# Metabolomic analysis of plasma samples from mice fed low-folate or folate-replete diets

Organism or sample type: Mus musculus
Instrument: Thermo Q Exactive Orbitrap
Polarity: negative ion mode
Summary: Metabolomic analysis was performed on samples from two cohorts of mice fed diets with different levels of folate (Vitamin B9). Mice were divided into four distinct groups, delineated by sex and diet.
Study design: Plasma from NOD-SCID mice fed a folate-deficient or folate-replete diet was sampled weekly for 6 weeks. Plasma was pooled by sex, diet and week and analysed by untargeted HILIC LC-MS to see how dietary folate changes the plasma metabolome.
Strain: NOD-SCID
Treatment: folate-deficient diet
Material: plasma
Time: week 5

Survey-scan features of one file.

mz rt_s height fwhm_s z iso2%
128.041 385 1.2e5 9 - -
226.068 385 1.1e5 25 - -
320.063 385 1.1e5 15 - -
156.054 385 1.0e5 15 - -
833.524 385 9.8e4 20 - -
339.124 385 9.1e4 17 - -
218.047 385 8.1e4 17 - -
962.664 385 7.8e4 16 1 -
141.093 385 5.4e4 160 - -
322.116 385 5.2e4 15 - -
121.041 385 5.1e4 15 - -
881.304 385 4.9e4 8 - -
370.083 385 4.6e4 6 - -
311.115 385 4.4e4 49 - -
98.509 385 4.4e4 6 - -
402.135 385 4.1e4 37 - -
372.972 385 4.0e4 18 - -
136.864 386 3.8e5 41 - -
159.093 386 2.1e5 16 - -
142.999 386 1.6e5 15 - -
379.045 386 1.5e5 17 - -
640.246 386 1.3e5 16 1 -
302.053 386 1.3e5 13 - -
858.530 386 1.2e5 29 - -
253.020 386 1.2e5 17 - -
116.929 386 1.1e5 61 - -
130.040 386 1.1e5 15 - -
818.258 386 1.1e5 14 1 -
100.041 386 1.0e5 19 - -
238.128 386 9.8e4 141 - -
153.055 386 8.5e4 15 - -
988.682 386 7.7e4 17 - -
130.067 386 7.6e4 16 - -
766.545 386 7.2e4 30 - -
98.398 386 7.1e4 20 - -
182.050 386 6.5e4 17 - -
146.025 386 6.2e4 150 - -
580.181 386 6.1e4 13 - -
409.095 386 6.0e4 21 - -
385.035 386 5.5e4 15 - -
386.183 386 4.9e4 50 - -
481.023 386 4.7e4 8 - -
155.072 386 4.6e4 146 - -
244.120 386 4.6e4 60 - -
233.925 386 4.2e4 23 - -
986.665 386 4.1e4 10 - -
378.051 388 4.0e5 17 1 -
140.987 388 2.6e5 12 - -
336.899 388 1.6e5 25 1 -
655.230 388 1.6e5 14 - -
861.557 388 1.3e5 33 1 -
455.026 388 1.3e5 14 - -
203.162 388 9.9e4 9 - -
157.078 388 8.0e4 19 - -
208.935 388 6.8e4 28 - -
259.921 388 5.3e4 44 - -
281.151 388 5.1e4 32 - -
210.932 388 4.1e4 17 - -
745.507 388 3.9e4 20 - -
773.540 388 3.7e4 26 - -
203.117 388 3.7e4 7 - -
226.040 388 3.7e4 7 - -
232.925 389 2.4e5 27 - -
437.016 389 1.1e5 16 - -
265.148 389 1.0e5 49 - -
203.097 389 8.1e4 17 - -
276.932 389 7.5e4 27 - -
884.544 389 5.5e4 23 - -
671.203 389 5.3e4 12 - -
272.884 389 4.7e4 37 - -
396.867 389 4.7e4 14 - -
411.091 389 4.4e4 33 - -
181.088 389 4.2e4 126 - -
295.229 389 4.1e4 20 - -
307.085 389 4.0e4 15 - -
130.932 389 3.9e4 7 - -
292.892 389 3.5e4 16 - -
408.092 390 3.2e5 20 - -
243.019 390 3.1e5 13 - -
190.055 390 1.4e5 15 - -
961.657 390 9.5e4 16 - -
859.540 390 9.0e4 29 - -
128.030 390 7.8e4 17 - -
265.095 390 6.7e4 15 - -
763.518 390 4.3e4 33 - -
221.083 390 4.3e4 35 - -
316.111 391 2.1e5 16 - -
253.051 391 1.3e5 14 - -
201.114 391 8.5e4 29 - -
144.111 391 5.0e4 167 - -
484.994 391 4.0e4 9 - -
224.093 391 3.9e4 48 - -
90.954 392 6.3e4 12 - -
136.992 392 5.7e4 67 - -
349.092 392 4.3e4 15 - -
182.013 393 1.4e5 14 - -
229.156 393 1.2e5 21 - -
155.083 393 3.9e4 40 - -
281.032 393 3.6e4 25 - -
349.127 393 3.6e4 6 - -
265.058 395 1.3e5 30 - -
142.051 395 7.5e4 23 - -
205.090 395 7.4e4 5 - -
238.987 395 7.1e4 14 - -
348.088 396 3.0e5 22 - -
392.127 396 8.4e4 29 - -
328.024 396 7.3e4 29 - -
461.161 396 4.6e4 62 - -
175.062 396 3.6e4 25 - -
172.062 396 3.6e4 23 - -
495.120 397 3.3e5 22 1 -
239.141 397 1.4e5 156 - -
121.051 397 5.4e4 12 - -
114.020 397 3.7e4 7 - -
424.174 398 5.4e4 16 - -
301.141 399 1.4e5 16 - -
185.057 399 5.6e4 34 - -
124.041 399 4.3e4 42 - -
298.915 399 4.3e4 9 - -
150.068 399 3.6e4 12 - -
144.031 401 3.4e5 14 - -
170.083 401 5.7e4 76 - -
220.937 401 4.0e4 11 - -
145.062 401 3.8e4 14 - -
155.947 401 3.8e4 23 - -
169.062 402 4.6e4 19 - -
242.079 403 3.3e5 14 1 -
126.020 403 2.5e5 13 - -
127.052 403 9.2e4 16 - -
292.768 403 8.4e4 36 - -
194.058 403 6.4e4 15 - -
340.105 403 6.0e4 16 - -
223.135 403 4.7e4 35 - -
249.008 404 3.4e5 14 1 -
187.025 404 1.1e5 29 - -
301.006 404 9.8e4 21 - -
312.113 404 9.4e4 16 - -
122.025 404 4.4e4 16 - -
235.122 404 4.2e4 12 - -
367.152 405 1.4e5 13 1 -
141.067 405 1.1e5 14 - -
294.766 405 1.1e5 111 - -
180.053 405 8.9e4 11 - -
92.022 405 4.1e4 67 - -
329.192 405 3.9e4 16 - -
79.957 406 1.5e5 7 - -
116.036 406 1.0e5 15 - -
192.034 406 7.6e4 12 - -
159.078 406 6.2e4 12 - -
90.954 406 6.0e4 9 - -
277.075 406 5.2e4 14 - -
224.032 406 5.1e4 19 - -
277.016 406 5.1e4 18 - -
346.083 406 4.8e4 12 - -
135.945 406 3.9e4 27 - -
318.127 406 3.9e4 12 - -
318.001 406 3.8e4 13 - -
389.134 406 3.7e4 8 - -
185.119 406 3.5e4 19 - -
300.987 408 2.3e5 18 - -
267.035 408 2.1e5 16 - -
124.987 408 2.0e5 7 - -
124.995 408 1.5e5 8 - -
318.997 408 1.3e5 15 - -
222.013 408 1.2e5 15 - -
236.106 408 1.0e5 142 - -
125.029 408 9.2e4 13 - -
285.046 408 9.0e4 13 - -
202.969 408 8.9e4 14 - -
124.985 408 8.0e4 11 - -
227.093 408 6.5e4 129 - -
349.113 408 6.1e4 9 - -
289.018 408 5.8e4 20 - -
160.992 408 5.8e4 13 - -
217.053 408 5.5e4 10 - -
378.965 408 4.8e4 14 - -
892.577 408 4.6e4 62 - -
304.035 408 4.6e4 14 - -
145.051 409 1.8e5 15 - -
308.078 409 1.6e5 15 1 -
499.185 409 1.2e5 9 - -
71.014 409 1.2e5 18 - -
369.068 409 1.2e5 6 - -
431.104 409 9.3e4 12 - -
344.017 409 8.7e4 16 - -
83.014 409 8.3e4 18 - -
413.094 409 8.0e4 10 - -
127.040 409 7.0e4 18 - -
298.957 409 6.5e4 19 - -
97.030 409 5.6e4 20 - -
920.629 409 4.5e4 13 - -
222.099 409 4.4e4 18 - -
135.971 409 4.3e4 50 - -
106.981 409 4.3e4 10 - -
134.028 409 4.2e4 11 - -
225.025 409 4.1e4 18 - -
245.115 409 3.5e4 11 - -
367.038 410 4.9e5 12 1 -
223.009 410 4.7e5 15 - -
247.064 410 3.6e5 10 - -
